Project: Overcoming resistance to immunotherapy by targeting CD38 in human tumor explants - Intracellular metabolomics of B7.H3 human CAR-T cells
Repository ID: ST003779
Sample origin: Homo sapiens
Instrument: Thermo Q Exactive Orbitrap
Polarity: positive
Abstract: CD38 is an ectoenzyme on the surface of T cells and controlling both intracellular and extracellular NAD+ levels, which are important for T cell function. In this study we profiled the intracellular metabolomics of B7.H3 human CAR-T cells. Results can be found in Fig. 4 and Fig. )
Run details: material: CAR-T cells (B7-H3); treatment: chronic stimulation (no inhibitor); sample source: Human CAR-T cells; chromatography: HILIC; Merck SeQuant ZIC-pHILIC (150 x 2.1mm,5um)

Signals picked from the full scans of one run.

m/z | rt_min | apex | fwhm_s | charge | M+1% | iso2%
80.948 | 8.86 | 2.1e6 | 5 | - | - | -
165.088 | 8.88 | 2.4e8 | 7 | - | - | -
132.066 | 8.88 | 5.4e7 | 14 | 1 | 5 | -
118.079 | 8.88 | 3.9e7 | 8 | - | - | -
125.076 | 8.88 | 3.4e7 | 8 | - | - | -
362.084 | 8.88 | 3.3e7 | 7 | 1 | 9 | 3
156.077 | 8.88 | 2.8e7 | 8 | 1 | 7 | 1
120.066 | 8.88 | 1.3e7 | 6 | - | - | -
440.062 | 8.88 | 1.0e7 | 6 | 1 | 17 | -
361.088 | 8.88 | 8.3e6 | 7 | - | - | -
83.060 | 8.88 | 5.4e6 | 105 | 1 | 7 | -
284.106 | 8.88 | 5.4e6 | 9 | 1 | 10 | -
164.091 | 8.88 | 4.0e6 | 9 | 1 | 17 | -
78.067 | 8.88 | 3.8e6 | 8 | - | - | -
110.071 | 8.88 | 3.8e6 | 7 | - | - | -
90.055 | 8.88 | 3.1e6 | 3 | - | - | -
244.093 | 8.88 | 3.1e6 | 11 | 1 | 13 | -
102.055 | 8.88 | 3.0e6 | 23 | - | - | -
439.065 | 8.88 | 2.8e6 | 6 | - | - | -
86.060 | 8.88 | 2.4e6 | 15 | - | - | -
446.160 | 8.88 | 2.1e6 | 5 | 1 | 17 | -
132.077 | 8.90 | 1.0e8 | 9 | 1 | 0 | -
104.107 | 8.90 | 6.0e7 | 3 | 1 | 6 | -
133.080 | 8.90 | 4.9e6 | 9 | 1 | 8 | -
129.066 | 8.90 | 2.3e6 | 5 | - | - | -
258.110 | 8.92 | 8.3e8 | 10 | 1 | 9 | 1
441.163 | 8.92 | 6.6e7 | 9 | 1 | 20 | 3
336.087 | 8.92 | 1.6e7 | 8 | 1 | 10 | 2
184.074 | 8.92 | 5.3e6 | 11 | - | - | -
259.108 | 8.92 | 2.7e6 | 10 | - | - | -
280.092 | 8.94 | 7.7e6 | 13 | 1 | 11 | -
432.144 | 8.94 | 2.4e6 | 9 | 1 | 14 | -
118.086 | 8.98 | 4.6e6 | 9 | - | - | -
104.107 | 9.04 | 1.2e8 | 12 | 1 | 0 | -
94.062 | 9.04 | 1.5e7 | 13 | - | - | -
105.110 | 9.04 | 7.1e6 | 12 | - | - | -
129.066 | 9.04 | 6.9e6 | 10 | 1 | 5 | -
90.055 | 9.04 | 4.9e6 | 12 | 1 | 4 | -
211.019 | 9.04 | 2.6e6 | 14 | 1 | 6 | -
94.062 | 9.08 | 1.3e7 | 9 | - | - | -
275.087 | 9.09 | 1.2e7 | 13 | 1 | 10 | 1
104.071 | 9.15 | 4.2e6 | 20 | - | - | -
348.070 | 9.19 | 1.0e7 | 12 | 1 | 10 | 2
197.092 | 9.19 | 4.0e6 | 17 | 1 | 11 | -
146.093 | 9.21 | 8.1e6 | 12 | 1 | 5 | -
171.077 | 9.29 | 5.5e6 | 13 | 1 | 9 | -
169.059 | 9.29 | 2.1e6 | 10 | - | - | -
147.077 | 9.31 | 1.6e8 | 8 | 1 | 0 | 1
130.050 | 9.31 | 1.5e8 | 12 | 1 | 4 | 1
249.108 | 9.31 | 5.0e7 | 15 | 1 | 10 | 1
148.080 | 9.31 | 9.3e6 | 12 | 1 | 2 | -
131.053 | 9.31 | 7.6e6 | 8 | 1 | 2 | -
84.045 | 9.31 | 6.4e6 | 12 | 1 | 4 | -
664.117 | 9.31 | 3.1e6 | 13 | 1 | 27 | 7
95.060 | 9.33 | 2.1e6 | 8 | - | - | -
123.055 | 9.35 | 2.6e6 | 15 | 1 | 6 | -
118.086 | 9.37 | 5.5e6 | 22 | - | - | -
126.022 | 9.38 | 2.5e7 | 12 | 1 | 3 | 4
365.106 | 9.42 | 1.1e7 | 12 | 1 | 14 | 3
360.150 | 9.42 | 2.3e6 | 14 | 1 | 13 | -
133.061 | 9.44 | 1.3e7 | 10 | 1 | 6 | -
95.060 | 9.46 | 3.2e6 | 20 | 1 | 6 | -
423.111 | 9.48 | 1.8e7 | 10 | 1 | 16 | 4
420.108 | 9.48 | 4.0e6 | 10 | 1 | 18 | 5
90.055 | 9.50 | 5.7e6 | 9 | 1 | 5 | -
132.102 | 9.52 | 2.2e7 | 58 | 1 | 6 | -
118.086 | 9.52 | 6.5e6 | 23 | - | - | -
114.092 | 9.52 | 5.7e6 | 32 | 1 | 8 | -
100.087 | 9.52 | 2.2e6 | 17 | 1 | 5 | -
263.087 | 9.54 | 2.0e7 | 10 | 1 | 9 | 1
144.077 | 9.54 | 4.8e6 | 19 | 1 | 6 | -
274.103 | 9.54 | 2.5e6 | 24 | 1 | 13 | -
191.066 | 9.54 | 2.4e6 | 39 | 1 | 8 | -
104.071 | 9.56 | 1.3e7 | 13 | 1 | 4 | -
302.098 | 9.62 | 4.2e6 | 15 | 1 | 12 | 2
165.088 | 9.67 | 1.3e7 | 5 | - | - | -
308.091 | 9.69 | 2.2e7 | 10 | 1 | 10 | 4
311.095 | 9.69 | 1.3e7 | 12 | 1 | 9 | 4
399.145 | 9.69 | 2.3e6 | 13 | 1 | 17 | -
148.061 | 9.73 | 2.5e7 | 3 | - | - | -
106.050 | 9.73 | 2.7e6 | 10 | - | - | -
110.057 | 9.75 | 5.1e6 | 7 | - | - | -
102.055 | 9.77 | 2.7e6 | 5 | - | - | -
216.063 | 9.79 | 3.5e6 | 10 | 1 | 8 | -
234.077 | 9.81 | 2.6e6 | 73 | - | - | -
148.061 | 9.87 | 1.9e8 | 12 | 1 | 0 | 1
130.050 | 9.87 | 5.5e7 | 12 | 1 | 5 | 1
154.074 | 9.87 | 3.4e7 | 12 | - | - | -
149.064 | 9.87 | 1.1e7 | 12 | 1 | 2 | -
136.064 | 9.87 | 9.3e6 | 10 | - | - | -
84.045 | 9.87 | 8.0e6 | 12 | 1 | 4 | -
102.055 | 9.87 | 5.9e6 | 10 | 1 | 7 | -
171.077 | 9.87 | 2.5e6 | 13 | 1 | 7 | -
184.074 | 9.89 | 1.6e8 | 12 | 1 | 5 | 1
262.051 | 9.89 | 8.4e6 | 13 | 1 | 4 | 4
114.092 | 9.89 | 4.7e6 | 26 | - | - | -
206.056 | 9.91 | 2.7e6 | 13 | 1 | 7 | -
176.103 | 9.91 | 2.5e6 | 12 | 1 | 8 | -
159.077 | 9.91 | 2.2e6 | 13 | 1 | 10 | -
125.071 | 9.96 | 4.7e6 | 23 | - | - | -
136.064 | 9.98 | 3.9e6 | 5 | - | - | -
134.045 | 10.00 | 6.4e6 | 5 | 1 | 6 | -
104.071 | 10.00 | 3.1e6 | 12 | - | - | -
139.055 | 10.02 | 5.8e6 | 6 | - | - | -
273.119 | 10.06 | 2.6e6 | 20 | 1 | 13 | -
230.114 | 10.08 | 1.0e7 | 20 | 1 | 10 | -
428.037 | 10.10 | 8.1e6 | 13 | 1 | 12 | 3
120.066 | 10.10 | 5.8e6 | 6 | - | - | -
360.150 | 10.10 | 5.4e6 | 28 | 1 | 15 | 4
321.093 | 10.14 | 1.4e7 | 13 | 1 | 12 | 3
365.106 | 10.14 | 1.0e7 | 34 | 1 | 13 | -
104.071 | 10.16 | 3.5e6 | 6 | - | - | -
489.115 | 10.18 | 2.3e6 | 10 | 1 | 17 | -
120.066 | 10.22 | 8.1e6 | 7 | 1 | 5 | -
166.071 | 10.27 | 3.2e8 | 17 | 1 | 6 | 1
120.066 | 10.27 | 9.0e6 | 14 | 1 | 5 | -
270.045 | 10.27 | 2.6e6 | 19 | - | - | -
188.053 | 10.27 | 2.4e6 | 10 | 1 | 9 | -
248.124 | 10.31 | 8.5e6 | 20 | 1 | 11 | -
118.086 | 10.39 | 5.7e6 | 203 | - | - | -
154.098 | 10.39 | 2.2e6 | 44 | 1 | 9 | -
230.066 | 10.43 | 1.3e7 | 12 | 1 | 10 | 1
303.082 | 10.43 | 2.9e6 | 12 | 1 | 12 | -
114.092 | 10.45 | 3.6e6 | 225 | - | - | -
104.071 | 10.52 | 4.3e6 | 180 | - | - | -
260.077 | 10.54 | 4.7e6 | 14 | 1 | 12 | -
155.082 | 10.54 | 4.4e6 | 24 | 1 | 8 | -
210.061 | 10.54 | 2.4e6 | 13 | 1 | 6 | -
241.031 | 10.56 | 4.0e6 | 10 | 1 | 6 | 9
249.045 | 10.60 | 1.7e7 | 10 | - | - | -
275.087 | 10.66 | 3.5e6 | 21 | 1 | 12 | -
314.108 | 10.68 | 2.6e6 | 11 | 1 | 11 | 4
207.061 | 10.70 | 2.3e6 | 13 | 1 | 7 | -
128.034 | 10.78 | 5.5e6 | 12 | 1 | 5 | -
172.024 | 10.78 | 4.5e6 | 11 | 1 | 7 | -
143.045 | 10.78 | 2.1e6 | 12 | 1 | 6 | -
347.072 | 10.89 | 2.2e6 | 27 | - | - | -
230.114 | 10.95 | 5.7e6 | 20 | 1 | 10 | -
508.004 | 10.95 | 5.3e6 | 12 | 1 | 12 | 3
337.172 | 11.05 | 1.3e7 | 13 | 1 | 12 | 2
166.071 | 11.15 | 1.2e7 | 16 | - | - | -
340.087 | 11.15 | 2.3e6 | 21 | - | - | -
252.993 | 11.19 | 2.3e6 | 27 | 1 | 8 | -
184.108 | 11.25 | 7.4e6 | 48 | - | - | -
166.071 | 11.46 | 7.1e6 | 21 | - | - | -
236.124 | 11.48 | 2.7e6 | 15 | 1 | 8 | -
709.935 | 11.56 | 2.9e6 | 40 | - | - | -
171.113 | 11.62 | 4.0e6 | 14 | - | - | -
145.061 | 11.62 | 2.1e6 | 19 | 1 | 6 | -
177.087 | 11.64 | 1.9e7 | 15 | 1 | 7 | 1
710.078 | 11.67 | 2.7e6 | 38 | 1 | 4 | -
709.792 | 11.73 | 2.1e6 | 40 | - | - | -
171.113 | 11.87 | 3.5e6 | 11 | - | - | -
347.072 | 11.93 | 2.9e6 | 11 | 1 | 11 | 3
166.071 | 11.95 | 4.5e6 | 13 | - | - | -
307.077 | 11.95 | 4.4e6 | 8 | 1 | 12 | -
619.167 | 11.95 | 3.1e6 | 12 | 1 | 20 | 11
171.113 | 12.32 | 3.9e6 | 30 | - | - | -
230.114 | 12.44 | 2.7e6 | 24 | - | - | -
116.071 | 12.52 | 3.7e6 | 15 | 1 | 6 | -
133.097 | 12.52 | 3.3e6 | 15 | 1 | 6 | -
161.129 | 12.78 | 2.6e6 | 19 | 1 | 7 | -
101.071 | 13.10 | 8.1e6 | 7 | - | - | -
171.113 | 13.15 | 3.8e6 | 155 | - | - | -
101.071 | 13.17 | 1.7e7 | 5 | - | - | -
177.087 | 13.33 | 3.8e7 | 24 | 1 | 7 | 1
145.061 | 13.33 | 4.5e6 | 22 | - | - | -
101.071 | 13.41 | 3.3e7 | 27 | - | - | -
130.086 | 13.51 | 2.7e6 | 18 | - | - | -
218.186 | 13.51 | 2.0e6 | 43 | - | - | -
147.113 | 13.57 | 4.6e6 | 18 | - | - | -
172.133 | 13.59 | 3.0e6 | 81 | - | - | -
155.127 | 13.61 | 2.7e7 | 18 | - | - | -
137.104 | 13.63 | 1.3e7 | 18 | - | - | -
104.071 | 13.65 | 3.0e6 | 39 | - | - | -
100.087 | 13.88 | 1.4e7 | 22 | 1 | 5 | -
118.086 | 13.90 | 5.3e6 | 49 | - | - | -
175.119 | 14.06 | 1.2e8 | 22 | 1 | 7 | -
118.086 | 14.12 | 4.7e6 | 11 | - | - | -
185.127 | 14.14 | 1.5e8 | 24 | 1 | 0 | -
184.124 | 14.14 | 7.5e6 | 22 | - | - | -
184.130 | 14.16 | 2.0e6 | 22 | - | - | -
104.071 | 14.85 | 2.9e6 | 127 | - | - | -
171.113 | 15.19 | 3.7e6 | 63 | - | - | -
118.086 | 15.91 | 5.0e6 | 116 | - | - | -
172.133 | 15.91 | 2.8e6 | 132 | - | - | -
171.113 | 16.19 | 3.2e6 | 10 | - | - | -
172.133 | 16.27 | 2.6e6 | 13 | - | - | -
124.087 | 16.39 | 8.1e6 | 5 | 1 | 6 | -
171.113 | 16.43 | 3.5e6 | 64 | - | - | -
172.133 | 16.43 | 3.0e6 | 60 | - | - | -
128.954 | 16.89 | 2.9e6 | 31 | - | - | -
163.072 | 16.91 | 2.3e6 | 12 | - | - | -
186.222 | 16.99 | 1.1e7 | 58 | 1 | 13 | 1
118.086 | 16.99 | 6.0e6 | 73 | - | - | -
130.159 | 16.99 | 3.3e6 | 171 | 1 | 9 | -
163.072 | 16.99 | 2.5e6 | 10 | 1 | 5 | -
128.954 | 17.17 | 3.6e6 | 17 | - | - | -
165.087 | 17.25 | 3.1e7 | 8 | - | - | -
124.087 | 17.35 | 4.0e6 | 7 | 1 | 7 | -
165.087 | 17.47 | 8.4e7 | 20 | 1 | 6 | 1
146.165 | 17.47 | 2.6e6 | 23 | 1 | 8 | -
128.954 | 17.59 | 8.3e7 | 5 | - | - | -
128.949 | 17.78 | 5.1e6 | 25 | - | - | -
420.867 | 17.78 | 4.5e6 | 23 | - | - | -
130.958 | 17.78 | 3.9e6 | 10 | - | - | -
398.885 | 17.78 | 2.8e6 | 22 | - | - | -
128.960 | 17.78 | 2.5e6 | 24 | - | - | -
168.946 | 17.80 | 7.0e7 | 28 | - | - | -
252.928 | 17.80 | 1.2e7 | 26 | - | - | -
296.918 | 17.80 | 1.1e7 | 25 | - | - | -
592.803 | 17.80 | 7.0e6 | 22 | 1 | 8 | 8
636.793 | 17.80 | 7.0e6 | 22 | 1 | 9 | -
212.936 | 17.80 | 4.2e6 | 28 | - | - | -
720.775 | 17.80 | 3.6e6 | 18 | - | - | -
354.895 | 17.80 | 3.1e6 | 21 | - | - | -
402.882 | 17.82 | 2.4e7 | 22 | - | - | -
526.884 | 17.82 | 6.9e6 | 22 | - | - | -
800.812 | 17.82 | 4.9e6 | 18 | 1 | 11 | -
822.794 | 17.82 | 4.8e6 | 17 | - | - | -
236.922 | 17.82 | 2.7e6 | 26 | - | - | -
342.886 | 17.82 | 2.2e6 | 23 | - | - | -
778.830 | 17.82 | 2.1e6 | 21 | - | - | -
340.882 | 17.83 | 1.0e8 | 23 | - | - | -
380.875 | 17.83 | 6.3e7 | 23 | 1 | 4 | -
446.846 | 17.83 | 4.4e7 | 22 | 1 | 5 | 3
486.839 | 17.83 | 2.5e7 | 21 | 1 | 5 | 3
552.811 | 17.83 | 2.1e7 | 19 | 1 | 7 | 3
592.829 | 17.83 | 9.3e6 | 19 | 1 | 7 | 4
530.829 | 17.83 | 9.2e6 | 18 | 1 | 5 | -
314.903 | 17.83 | 8.8e6 | 25 | - | - | -
654.830 | 17.83 | 8.8e6 | 21 | - | - | -
614.811 | 17.83 | 7.0e6 | 22 | 1 | 8 | -
658.775 | 17.83 | 6.0e6 | 21 | 1 | 10 | -
716.830 | 17.83 | 5.9e6 | 21 | - | - | -
782.776 | 17.83 | 3.7e6 | 18 | - | - | -
760.794 | 17.83 | 3.1e6 | 17 | 1 | 14 | -
804.758 | 17.83 | 3.0e6 | 21 | - | - | -
124.087 | 17.83 | 2.8e6 | 6 | - | - | -
764.738 | 17.83 | 2.8e6 | 21 | 1 | 9 | -
698.766 | 17.83 | 2.3e6 | 18 | - | - | -
826.740 | 17.83 | 2.0e6 | 19 | - | - | -
274.910 | 17.85 | 1.9e8 | 25 | 1 | 2 | 2
698.793 | 17.85 | 6.2e6 | 19 | - | - | -
128.954 | 17.87 | 6.4e8 | 28 | 1 | 1 | -
234.918 | 17.87 | 2.0e8 | 25 | 1 | 3 | -
424.865 | 17.87 | 2.1e7 | 22 | - | - | -
486.865 | 17.87 | 1.2e7 | 21 | 1 | 6 | -
570.847 | 17.87 | 1.1e7 | 22 | 1 | 9 | 5
358.893 | 17.87 | 9.4e6 | 23 | - | - | -
464.883 | 17.87 | 9.1e6 | 22 | 1 | 9 | -
548.866 | 17.87 | 7.5e6 | 22 | 1 | 10 | 4
738.812 | 17.87 | 5.3e6 | 21 | - | - | -
906.777 | 17.87 | 3.9e6 | 18 | 1 | 12 | -
884.794 | 17.87 | 3.3e6 | 19 | - | - | -
610.865 | 17.87 | 2.3e6 | 19 | 1 | 12 | -
318.900 | 17.89 | 2.9e7 | 24 | 1 | 4 | 2
508.847 | 17.89 | 1.2e7 | 22 | - | - | -
676.811 | 17.89 | 7.6e6 | 21 | 1 | 11 | 5
632.848 | 17.89 | 6.7e6 | 21 | - | - | -
380.900 | 17.89 | 6.6e6 | 23 | 1 | 6 | -
341.885 | 17.89 | 4.1e6 | 23 | - | - | -
694.848 | 17.89 | 2.5e6 | 21 | - | - | -
208.939 | 17.93 | 1.5e7 | 25 | - | - | -
234.077 | 18.04 | 2.1e6 | 45 | - | - | -
118.086 | 18.14 | 2.9e6 | 9 | - | - | -
144.928 | 18.22 | 1.6e7 | 15 | - | - | -
250.892 | 18.22 | 3.7e6 | 16 | 1 | 3 | 8
290.884 | 18.22 | 2.9e6 | 24 | 1 | 3 | -
124.087 | 18.26 | 3.0e6 | 5 | - | - | -
160.902 | 18.34 | 2.5e6 | 13 | 1 | 2 | 15
132.102 | 18.52 | 2.9e6 | 18 | - | - | -
124.087 | 18.56 | 5.0e6 | 5 | - | - | -
98.071 | 18.56 | 2.4e6 | 8 | - | - | -
172.133 | 18.72 | 2.2e6 | 38 | - | - | -
118.086 | 19.00 | 4.2e6 | 105 | - | - | -
128.954 | 19.18 | 9.8e6 | 28 | - | - | -
124.087 | 19.51 | 2.9e6 | 5 | - | - | -
130.159 | 19.57 | 2.6e6 | 105 | - | - | -
132.102 | 19.69 | 5.9e6 | 74 | - | - | -
128.954 | 19.75 | 4.4e6 | 18 | - | - | -
212.095 | 19.99 | 1.6e7 | 87 | 1 | 7 | 4
171.113 | 19.99 | 2.8e6 | 87 | 1 | 9 | -
172.133 | 19.99 | 2.4e6 | 67 | 1 | 10 | -
